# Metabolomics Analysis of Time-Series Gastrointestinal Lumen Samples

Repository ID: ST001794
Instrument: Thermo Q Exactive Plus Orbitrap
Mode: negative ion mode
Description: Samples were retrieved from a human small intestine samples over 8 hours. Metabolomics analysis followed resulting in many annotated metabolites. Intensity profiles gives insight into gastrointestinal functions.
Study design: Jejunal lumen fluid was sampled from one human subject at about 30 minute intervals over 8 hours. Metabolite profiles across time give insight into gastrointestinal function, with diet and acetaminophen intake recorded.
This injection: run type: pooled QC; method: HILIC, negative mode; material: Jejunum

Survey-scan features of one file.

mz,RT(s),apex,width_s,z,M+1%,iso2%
377.601,274,1.5e5,4,-,-,-
332.881,274,1.5e5,4,-,-,-
330.883,274,1.5e5,4,-,-,-
457.865,274,1.2e5,5,-,-,-
327.094,274,9.0e4,6,-,-,-
303.680,275,6.1e5,7,-,-,-
111.007,275,5.0e5,2,-,-,-
375.603,275,2.4e5,5,-,-,-
299.684,275,1.6e5,7,-,-,-
373.605,275,1.5e5,5,-,-,-
301.682,275,4.8e5,7,-,-,-
220.765,275,4.7e5,8,-,-,-
329.656,275,1.5e5,6,-,-,-
272.925,275,1.0e5,5,-,-,-
71.012,276,3.4e5,2,-,-,-
223.045,276,1.5e5,4,-,-,-
68.235,276,1.4e5,5,-,-,-
67.736,276,1.4e5,5,-,-,-
256.965,276,1.1e5,4,-,-,-
492.331,276,1.0e5,5,1,32,-
61.987,276,3.4e5,4,-,-,-
351.092,276,1.7e5,5,1,6,-
287.704,276,1.1e5,3,-,-,-
272.960,276,9.5e4,5,-,-,-
85.028,277,4.0e5,3,-,-,-
177.039,277,1.2e5,5,-,-,-
159.028,277,9.4e4,4,-,-,-
168.032,277,2.3e5,5,-,-,-
259.730,277,1.7e5,3,-,-,-
83.012,277,2.8e5,3,-,-,-
257.732,277,1.7e5,4,-,-,-
241.757,277,8.8e4,3,-,-,-
219.013,278,4.8e5,11,1,11,-
115.019,278,2.7e5,4,-,-,-
228.053,278,1.5e5,6,1,20,-
161.044,278,1.1e5,64,-,-,-
176.816,279,3.1e5,6,-,-,-
180.811,279,2.5e5,6,-,-,-
305.011,279,2.2e5,9,-,-,-
178.814,279,4.6e5,6,-,-,-
132.866,279,3.4e5,2,-,-,-
383.045,280,1.1e5,7,-,-,-
147.028,280,1.1e5,9,-,-,-
140.984,280,9.3e4,6,-,-,-
71.012,280,6.4e5,5,-,-,-
85.028,280,5.9e5,4,1,6,-
145.013,280,3.7e5,9,1,4,-
237.024,280,3.3e5,10,1,9,-
208.984,280,2.6e5,9,-,-,-
72.991,280,1.3e5,12,-,-,-
166.995,280,9.8e4,8,-,-,-
326.102,280,1.4e5,6,1,26,-
365.035,280,4.2e5,7,1,14,-
236.004,280,1.9e5,9,-,-,-
145.049,280,8.9e4,11,-,-,-
101.023,281,1.8e5,10,1,4,-
130.021,281,1.2e5,8,1,18,-
157.010,281,9.9e4,7,-,-,-
243.050,281,9.4e4,6,-,-,-
331.946,281,9.0e4,6,1,11,-
73.028,281,8.9e4,10,-,-,-
83.012,281,3.7e5,6,-,-,-
144.922,281,2.7e5,13,-,-,-
175.023,281,1.7e5,7,-,-,-
87.007,281,1.6e5,8,-,-,-
355.123,281,1.5e5,5,-,-,-
242.052,281,3.8e5,6,1,6,-
276.035,281,2.0e5,8,-,-,-
84.007,281,1.5e5,11,-,-,-
258.024,281,1.0e5,8,1,9,-
243.991,281,9.7e4,6,-,-,-
216.050,282,6.9e5,4,1,9,-
71.012,282,5.7e5,3,-,-,-
238.076,282,1.9e5,3,2,23,-
225.087,283,7.0e5,4,1,11,-
228.999,283,2.0e5,8,-,-,-
169.832,283,9.2e4,7,-,-,-
167.835,283,8.8e4,6,-,-,-
263.040,283,4.9e5,8,1,13,-
115.919,283,2.7e5,4,-,-,-
136.861,283,1.7e5,11,-,-,-
100.002,283,1.5e5,9,-,-,-
217.015,283,1.4e5,8,-,-,-
289.036,284,1.8e5,10,1,12,-
309.082,284,1.2e5,4,-,-,-
341.107,284,1.2e5,3,-,-,-
114.023,284,1.0e5,8,-,-,-
465.320,284,9.9e4,11,-,-,-
140.984,284,9.1e4,3,-,-,-
307.047,284,8.9e4,7,-,-,-
132.866,284,6.6e5,3,-,-,-
115.019,284,4.7e5,5,-,-,-
197.806,284,1.5e5,4,-,-,-
187.040,284,1.2e5,8,-,-,-
292.030,284,9.7e4,9,-,-,-
557.314,284,9.5e4,4,-,-,-
171.040,284,8.8e4,3,-,-,-
165.018,285,1.5e5,12,-,-,-
496.272,285,9.1e4,4,-,-,-
61.987,286,4.4e5,6,-,-,-
445.703,287,1.0e5,1,-,-,-
171.065,287,9.4e4,3,-,-,-
448.140,287,3.7e5,1,1,28,-
622.322,287,3.2e5,9,-,-,-
448.121,288,3.9e5,1,1,27,-
450.933,288,1.3e5,1,-,-,-
445.700,288,1.2e5,1,-,-,-
251.058,288,9.8e4,3,-,-,-
215.008,289,9.6e4,2,-,-,-
65.013,289,2.9e5,26,-,-,-
540.335,290,5.6e5,3,1,37,-
448.469,290,5.3e5,2,-,-,-
484.281,290,4.9e5,10,-,-,-
250.071,290,1.1e5,4,-,-,-
231.050,290,1.0e5,3,-,-,-
96.958,290,8.8e4,2,-,-,-
512.305,290,1.9e5,13,-,-,-
486.278,290,1.4e5,9,-,-,-
623.325,290,1.2e5,7,-,-,-
134.046,290,1.0e5,3,-,-,-
232.930,291,1.1e5,10,-,-,-
485.285,291,1.9e5,9,-,-,-
186.039,291,1.7e5,3,-,-,-
445.704,291,1.6e5,5,-,-,-
112.578,291,9.9e4,8,-,-,-
112.327,291,6.4e5,12,-,-,-
445.697,291,1.6e5,3,-,-,-
450.935,291,1.5e5,3,-,-,-
112.329,291,2.9e5,12,-,-,-
589.232,292,2.3e5,5,-,-,-
548.231,292,2.4e5,14,1,41,-
546.202,292,9.5e4,7,-,-,-
452.317,292,1.7e5,12,-,-,-
450.928,293,1.7e5,5,-,-,-
100.932,293,5.7e5,3,-,-,-
88.039,293,1.3e5,5,-,-,-
557.313,293,1.0e5,2,-,-,-
130.049,294,4.3e5,7,-,-,-
538.320,294,2.2e5,4,1,43,-
448.247,294,2.2e5,13,-,-,-
61.987,294,2.2e5,10,-,-,-
116.024,294,1.3e5,6,-,-,-
549.315,294,1.1e5,5,-,-,-
72.991,295,9.2e4,2,-,-,-
446.290,295,6.3e5,5,1,30,-
160.934,295,8.8e4,2,-,-,-
516.291,296,2.5e5,21,1,34,-
531.298,296,1.4e5,4,-,-,-
546.323,296,1.5e5,7,-,-,-
450.929,297,1.3e5,3,-,-,-
200.055,297,1.8e5,3,-,-,-
231.050,297,9.7e4,4,-,-,-
540.334,297,4.8e5,2,1,37,-
132.866,298,6.2e5,2,-,-,-
448.141,298,3.2e5,3,-,-,-
449.479,298,2.0e5,4,-,-,-
543.227,298,9.0e4,7,-,-,-
445.698,298,1.3e5,3,-,-,-
450.935,298,1.1e5,3,-,-,-
294.618,300,2.9e5,3,2,28,-
317.086,300,2.8e5,3,1,13,-
590.245,300,8.7e4,3,-,-,-
538.319,300,1.6e5,2,1,30,-
100.932,301,6.1e5,8,-,-,-
194.995,301,3.6e5,4,1,8,-
301.626,301,1.6e5,2,2,31,-
241.071,301,1.3e5,6,1,17,-
142.997,301,5.0e5,1,-,-,-
323.621,301,2.2e5,3,2,36,-
114.023,301,1.5e5,2,-,-,-
103.002,301,2.3e5,2,-,-,-
555.297,302,2.0e5,2,1,30,-
85.028,302,1.6e5,8,-,-,-
111.007,302,3.2e5,4,-,-,-
115.919,302,2.3e5,6,-,-,-
129.018,302,4.1e5,1,-,-,-
531.298,302,2.2e5,4,1,28,-
448.342,302,1.1e5,4,-,-,-
199.060,303,6.9e5,7,1,12,-
100.002,303,9.1e4,19,-,-,-
142.997,303,5.7e5,2,-,-,-
129.018,303,4.1e5,5,-,-,-
281.087,304,9.7e4,4,-,-,-
115.019,304,7.1e5,8,-,-,-
99.007,304,6.2e5,6,1,6,-
100.932,304,5.9e5,4,-,-,-
281.050,304,4.9e5,17,1,12,-
136.861,304,2.2e5,9,-,-,-
538.283,304,1.1e5,3,1,32,-
268.638,304,1.1e5,3,2,32,-
134.863,304,5.6e5,9,-,-,-
111.007,304,3.1e5,3,1,9,-
294.618,304,2.6e5,3,2,26,-
263.040,304,2.2e5,17,-,-,-
161.025,304,1.0e5,6,-,-,-
590.245,304,8.8e4,2,-,-,-
61.987,305,3.2e5,18,-,-,-
115.919,305,2.0e5,10,-,-,-
116.927,305,2.0e5,7,-,-,-
165.018,305,1.6e5,20,-,-,-
